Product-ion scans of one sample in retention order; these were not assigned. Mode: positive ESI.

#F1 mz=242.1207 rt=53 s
(121.057 231),(156.922 284),(181.115 338),(181.930 346),(183.138 744),(185.116 301),(200.030 594),(205.089 306),(224.245 879),(225.280 1000)

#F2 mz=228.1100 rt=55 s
(111.084 46),(127.107 107),(154.834 76),(170.206 228),(175.167 131),(183.982 129),(186.173 343),(187.110 74),(193.045 854),(210.169 1000)

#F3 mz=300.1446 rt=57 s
(106.019 30),(193.250 21),(238.007 38),(240.077 25),(241.229 26),(243.248 19),(257.999 28),(282.035 165),(283.144 186),(300.147 1000)

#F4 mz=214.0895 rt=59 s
(88.010 372),(99.105 144),(139.027 379),(154.199 160),(158.089 493),(172.975 384),(186.080 560),(196.188 1000),(197.127 172),(197.781 127)

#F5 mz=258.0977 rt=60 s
(177.167 216),(185.186 159),(186.079 302),(198.062 201),(200.005 152),(216.766 492),(223.011 193),(239.203 516),(240.154 669),(241.145 1000)

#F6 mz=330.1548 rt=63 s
(145.128 319),(186.034 1000),(211.046 205),(245.006 209),(247.960 501),(255.212 232),(270.099 167),(311.224 243),(312.127 481),(313.183 741)

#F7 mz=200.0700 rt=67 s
(140.068 742),(155.162 99),(158.004 215),(159.001 335),(176.103 43),(177.148 121),(182.040 1000),(183.112 256)

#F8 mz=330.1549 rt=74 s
(186.106 1000),(213.212 169),(247.982 199),(248.866 268),(253.990 235),(255.163 208),(270.103 312),(272.208 203),(312.311 780),(313.191 548)

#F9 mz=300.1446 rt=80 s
(168.127 396),(214.999 508),(227.198 377),(227.999 400),(240.022 395),(254.132 351),(257.185 489),(281.345 351),(282.177 1000),(283.268 909)

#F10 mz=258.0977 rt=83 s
(93.051 254),(168.087 257),(185.969 302),(196.215 205),(198.044 275),(215.252 213),(217.178 384),(230.192 513),(239.834 1000),(241.257 492)

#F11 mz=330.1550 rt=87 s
(145.157 464),(186.094 1000),(187.080 215),(245.130 257),(253.901 305),(269.162 307),(270.169 352),(289.003 283),(312.135 265),(313.099 401)

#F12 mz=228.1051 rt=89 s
(97.119 224),(168.160 441),(169.210 233),(170.151 238),(175.210 336),(182.109 270),(184.981 100),(193.180 1000),(200.095 275),(211.020 242)

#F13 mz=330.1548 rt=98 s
(145.172 688),(173.148 261),(186.103 833),(245.067 553),(248.099 594),(254.167 409),(272.062 257),(311.292 440),(312.091 1000),(313.078 507)

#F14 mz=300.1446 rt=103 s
(135.139 151),(168.108 362),(200.211 117),(207.030 104),(229.213 140),(238.053 327),(240.039 206),(259.179 450),(282.288 1000),(283.179 855)

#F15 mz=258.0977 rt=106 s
(159.978 384),(195.109 177),(196.115 275),(197.999 384),(213.975 186),(216.192 247),(216.993 182),(223.135 310),(240.070 860),(241.272 1000)

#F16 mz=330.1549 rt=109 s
(145.139 453),(186.073 1000),(244.927 241),(248.075 390),(248.955 261),(258.240 202),(270.787 253),(272.180 398),(312.363 530),(313.257 306)

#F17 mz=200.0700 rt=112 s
(140.022 1000),(158.089 499),(159.086 711),(166.159 67),(182.126 853)

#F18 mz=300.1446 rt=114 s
(166.853 167),(212.251 172),(235.297 153),(236.204 226),(240.048 725),(242.266 200),(259.031 539),(281.219 118),(282.209 1000),(283.153 917)

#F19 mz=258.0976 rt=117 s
(129.039 209),(171.019 234),(185.958 142),(198.027 231),(200.007 223),(213.138 170),(216.907 723),(230.904 275),(240.133 187),(241.230 1000)

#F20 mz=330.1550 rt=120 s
(145.084 271),(186.038 1000),(245.207 152),(248.056 234),(254.010 178),(268.239 192),(269.924 239),(272.207 399),(312.375 333),(313.262 201)

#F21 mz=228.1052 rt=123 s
(97.113 385),(140.168 417),(170.129 653),(187.053 889),(193.248 374),(211.139 1000),(223.087 259)

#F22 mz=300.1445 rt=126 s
(106.114 156),(135.058 130),(215.009 446),(217.148 131),(240.192 461),(254.258 169),(258.792 176),(275.933 229),(282.344 1000),(283.217 785)

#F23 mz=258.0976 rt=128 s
(141.006 107),(198.053 471),(199.911 312),(212.225 520),(215.162 231),(216.975 402),(229.230 244),(239.242 533),(240.186 1000),(248.953 480)

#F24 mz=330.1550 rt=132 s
(186.042 777),(270.166 310),(272.196 365),(286.279 339),(288.807 551),(298.169 265),(311.291 396),(312.247 850),(313.250 1000),(321.285 337)

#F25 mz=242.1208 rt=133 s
(106.095 64),(123.092 57),(156.146 114),(179.217 98),(182.124 1000),(200.180 88),(205.136 102),(210.169 118),(214.263 70),(224.114 419)

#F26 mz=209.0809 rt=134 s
(149.001 1000),(167.024 438),(190.984 992),(192.020 102)

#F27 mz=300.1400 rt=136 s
(168.119 89),(282.321 213),(283.292 864),(300.142 1000)

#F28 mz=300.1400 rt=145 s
(241.225 46),(282.255 77),(283.141 1000)

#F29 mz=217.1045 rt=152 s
(110.988 258),(155.058 655),(156.967 431),(158.044 483),(162.931 336),(173.078 539),(176.086 688),(198.062 546),(199.135 1000),(200.096 255)

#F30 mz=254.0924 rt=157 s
(103.075 363),(147.106 261),(171.075 200),(172.167 435),(193.057 267),(194.227 296),(195.174 870),(235.183 844),(236.163 1000),(237.242 456)

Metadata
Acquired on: LTQ Velos ETD
Preparation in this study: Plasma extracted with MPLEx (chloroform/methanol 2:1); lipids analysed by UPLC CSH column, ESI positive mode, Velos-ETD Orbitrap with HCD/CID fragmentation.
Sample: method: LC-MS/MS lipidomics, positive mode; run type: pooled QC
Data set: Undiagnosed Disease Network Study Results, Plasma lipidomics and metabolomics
